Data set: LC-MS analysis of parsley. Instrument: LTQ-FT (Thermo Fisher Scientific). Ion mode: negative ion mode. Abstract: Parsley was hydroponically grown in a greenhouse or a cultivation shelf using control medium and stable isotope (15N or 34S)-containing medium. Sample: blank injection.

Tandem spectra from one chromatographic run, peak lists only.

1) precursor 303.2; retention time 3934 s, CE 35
285.2 100

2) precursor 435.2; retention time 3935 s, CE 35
247.2 16
272.0 14
299.0 15
321.3 26
335.3 14
339.4 43
353.4 27
357.2 20
367.0 15
371.1 100
389.2 60
390.8 19
391.4 13
399.8 56
406.6 16
414.2 24
417.2 97
418.0 37

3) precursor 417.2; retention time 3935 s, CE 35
153.2 5
193.1 4
217.2 5
259.0 10
260.9 6
303.4 4
325.3 3
335.3 14
349.0 3
353.3 86
371.1 100
373.3 24
379.0 9
395.0 6
399.1 40
399.9 6
401.3 5
411.4 4

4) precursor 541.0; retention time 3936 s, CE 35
243.1 8
281.0 3
305.3 5
407.5 5
429.2 5
431.0 100
459.1 34
473.3 4
479.1 18
494.3 9
495.4 66
497.4 5
504.2 4
505.1 11
512.4 6
523.0 60
525.6 3
531.8 7

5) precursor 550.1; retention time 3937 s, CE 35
201.8 16
219.8 81
286.1 3
322.2 3
362.0 4
365.1 3
379.3 3
423.4 3
454.3 100
462.2 3
471.4 4
478.5 5
504.4 4
511.8 4
514.1 43
515.0 6
528.5 5
532.8 3

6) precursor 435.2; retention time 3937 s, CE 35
169.1 14
187.5 13
225.3 18
259.0 15
299.0 36
305.0 24
321.3 11
325.4 17
340.0 15
353.3 49
371.1 43
388.9 100
389.9 21
392.9 12
399.3 15
400.2 16
417.0 54
417.9 19

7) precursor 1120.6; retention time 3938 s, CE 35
856.0 38
877.3 46
1012.0 14
1026.3 6
1057.2 26
1058.5 36
1061.7 100
1103.9 94

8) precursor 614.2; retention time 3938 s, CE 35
323.5 18
385.1 18
518.1 52
519.4 41
534.5 9
540.4 28
554.3 15
555.5 11
558.2 23
567.7 71
568.6 20
570.2 70
577.4 14
578.2 38
592.0 100
594.1 30
595.6 18
605.7 91

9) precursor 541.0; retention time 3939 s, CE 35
258.1 2
342.3 3
371.1 3
426.5 4
431.1 100
445.3 3
457.3 3
459.2 11
477.2 3
479.1 28
493.6 3
494.4 9
495.4 29
498.0 2
523.0 24

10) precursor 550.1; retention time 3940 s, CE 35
167.0 5
197.0 2
201.8 14
219.9 73
244.1 2
280.0 3
373.4 3
454.3 100
456.2 4
462.2 3
478.1 3
482.7 3
503.8 12
512.1 4
514.2 32
521.3 6
530.0 3
532.3 8

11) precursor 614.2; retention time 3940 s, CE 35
287.3 16
449.1 26
459.2 16
479.8 80
490.2 18
501.2 69
510.0 8
518.2 25
522.1 11
540.8 66
546.3 100
550.2 39
553.1 11
578.3 79
582.9 43
585.2 52
593.3 85
596.5 83

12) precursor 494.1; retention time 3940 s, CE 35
447.6 5
448.7 6
456.1 100
457.2 19
458.3 57
475.8 5
484.8 4

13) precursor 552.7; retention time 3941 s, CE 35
203.9 12
219.8 5
221.9 100
391.5 5
395.9 5
411.1 6
431.7 11
454.2 7
455.3 7
456.2 77
457.4 26
506.6 32
514.2 17
515.9 20
516.5 30
517.5 9
529.4 7
532.8 15

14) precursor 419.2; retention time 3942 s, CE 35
173.1 4
193.2 3
215.2 3
217.1 3
261.7 8
321.5 4
337.4 3
341.2 5
355.3 63
357.4 3
365.2 7
373.2 100
374.8 4
381.8 3
384.3 17
401.1 15
404.2 2
413.3 8

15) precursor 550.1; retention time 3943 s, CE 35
166.9 3
201.9 19
219.9 53
394.8 2
407.2 2
454.2 100
454.9 7
498.0 3
503.5 3
504.1 6
514.4 37
532.1 10

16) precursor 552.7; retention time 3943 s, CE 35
203.7 24
221.9 96
275.9 3
415.2 5
416.3 6
437.7 7
452.2 4
454.2 10
456.3 100
457.1 20
461.7 11
469.3 4
508.7 22
514.2 10
516.1 36
530.2 5
534.0 6
535.0 6

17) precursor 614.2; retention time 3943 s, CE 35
389.4 8
409.3 11
465.5 11
479.4 11
504.4 6
517.5 9
529.7 15
537.3 11
541.8 13
548.4 11
549.8 11
567.1 6
568.0 100
568.8 9
578.9 7
596.0 23
597.1 18
598.5 10

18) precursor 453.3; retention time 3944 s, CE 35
200.9 10
202.2 4
259.3 3
305.2 3
307.2 3
317.0 3
369.3 4
389.2 2
396.5 2
407.3 100
424.1 4
435.1 10
435.9 4

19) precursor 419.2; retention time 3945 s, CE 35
228.0 3
321.3 3
323.2 5
337.5 21
353.4 4
355.2 97
359.1 4
373.2 100
375.5 10
376.3 3
384.0 3
385.2 8
397.0 5
401.0 16
401.9 3
403.0 3
409.6 5
410.4 14

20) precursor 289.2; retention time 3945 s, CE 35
271.2 100

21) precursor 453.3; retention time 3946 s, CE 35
199.0 3
200.9 18
216.0 3
220.0 3
363.1 3
375.5 8
379.2 3
381.2 2
385.4 7
406.6 5
407.4 100
414.9 5
417.3 3
433.1 3
435.1 42
436.3 9

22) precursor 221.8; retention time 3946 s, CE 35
162.9 3
167.3 3
177.3 10
178.0 3
179.4 6
186.1 4
200.9 5
203.2 7
203.8 100
205.2 25
221.9 7

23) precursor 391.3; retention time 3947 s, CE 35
129.1 3
255.3 3
293.5 2
327.4 14
345.2 100
345.8 3
347.4 4
348.1 2
355.4 6
356.2 3
372.9 26
373.8 5
377.2 2
383.0 3

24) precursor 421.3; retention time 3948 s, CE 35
240.9 9
325.4 25
329.3 7
339.6 21
341.1 16
357.4 100
362.5 7
369.2 14
375.2 74
376.0 6
377.7 32
381.0 7
385.5 17
386.3 30
397.5 9
399.5 5
403.1 13
404.1 6

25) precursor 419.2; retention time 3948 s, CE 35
185.2 3
201.3 4
305.9 3
319.8 4
337.6 12
353.1 2
355.3 61
366.1 3
373.2 100
375.5 5
376.3 4
383.9 7
391.6 3
401.1 23
401.9 4
410.7 3
415.4 2
416.8 3

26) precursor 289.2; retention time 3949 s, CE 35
271.2 100
273.0 5

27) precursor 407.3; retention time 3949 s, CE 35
293.0 17
294.1 4
311.0 94
311.8 14
317.5 5
329.3 15
339.1 3
343.4 23
361.3 81
363.1 6
363.8 3
365.6 3
370.2 2
371.0 2
372.0 6
379.7 5
389.3 100
390.2 8

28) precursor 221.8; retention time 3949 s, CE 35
109.0 2
149.9 4
160.3 3
177.0 7
178.0 4
193.0 4
203.8 100
205.1 17
222.1 5

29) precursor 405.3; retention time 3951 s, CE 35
287.3 2
292.9 14
311.0 94
312.1 19
329.5 6
339.0 3
343.4 40
345.3 3
348.4 4
361.2 65
362.9 3
371.2 8
372.2 9
389.2 100
390.0 4
399.2 7

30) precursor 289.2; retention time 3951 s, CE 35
271.2 100
